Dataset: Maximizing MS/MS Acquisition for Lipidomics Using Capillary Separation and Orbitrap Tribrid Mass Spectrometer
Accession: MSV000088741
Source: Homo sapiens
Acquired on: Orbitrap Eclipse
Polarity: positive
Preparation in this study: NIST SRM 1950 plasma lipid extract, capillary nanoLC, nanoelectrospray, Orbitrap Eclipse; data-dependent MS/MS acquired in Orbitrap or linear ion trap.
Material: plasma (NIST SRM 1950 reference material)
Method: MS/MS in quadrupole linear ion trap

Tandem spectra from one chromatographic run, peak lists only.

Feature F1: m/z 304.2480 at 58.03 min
faint (up to 5%): 286.163,198.991,175.073,101.136,88.039,81.003,70.977. moderate (5 to 20%): 113.045,99.032. intense (over 20%): 111.086.

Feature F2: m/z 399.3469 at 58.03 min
intense (over 20%): 200.032,198.964,128.965,111.061,101.014,88.099,85.050,71.025,56.950,54.910.

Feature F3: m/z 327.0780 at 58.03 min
faint (up to 5%): 230.123. moderate (5 to 20%): 238.294,234.014,153.963,98.939,72.933,57.055. intense (over 20%): 239.040,225.082,221.050.

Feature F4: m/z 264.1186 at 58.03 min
moderate (5 to 20%): 249.288,217.909,203.780,144.125,141.112,119.123,100.979. intense (over 20%): 222.095,204.195,161.957.

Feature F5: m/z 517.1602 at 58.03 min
moderate (5 to 20%): 475.115,355.063,313.087,294.889,226.919,148.920,72.985. intense (over 20%): 239.072,225.132,221.144.

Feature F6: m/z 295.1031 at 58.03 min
intense (over 20%): 284.031,282.117,228.891,228.080,227.101,226.184,91.077,73.090,56.909,54.938.

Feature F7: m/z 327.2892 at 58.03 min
faint (up to 5%): 151.949,137.006. moderate (5 to 20%): 250.981,228.048,171.089,153.030,56.952. intense (over 20%): 233.090,175.037,98.967.

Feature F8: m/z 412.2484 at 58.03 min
moderate (5 to 20%): 371.204,366.052,347.054,210.156,86.983,59.028. intense (over 20%): 370.086,328.037,100.034,56.905.

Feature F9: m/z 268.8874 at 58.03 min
faint (up to 5%): 251.139,213.021,186.993,149.192,125.117,81.030,68.950. moderate (5 to 20%): 57.024. intense (over 20%): 99.037,54.916.

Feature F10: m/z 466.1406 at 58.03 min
moderate (5 to 20%): 433.173,345.054. intense (over 20%): 363.690,362.998,361.167,360.791,359.943,327.951,278.992,226.923.

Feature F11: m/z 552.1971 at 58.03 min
intense (over 20%): 371.126,301.065,297.104,240.989,240.015,239.067,226.964,224.932,223.067,221.130.

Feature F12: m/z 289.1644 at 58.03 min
intense (over 20%): 271.117,191.167,149.066,135.162,123.062,98.959,95.019,71.015,57.014,54.898.
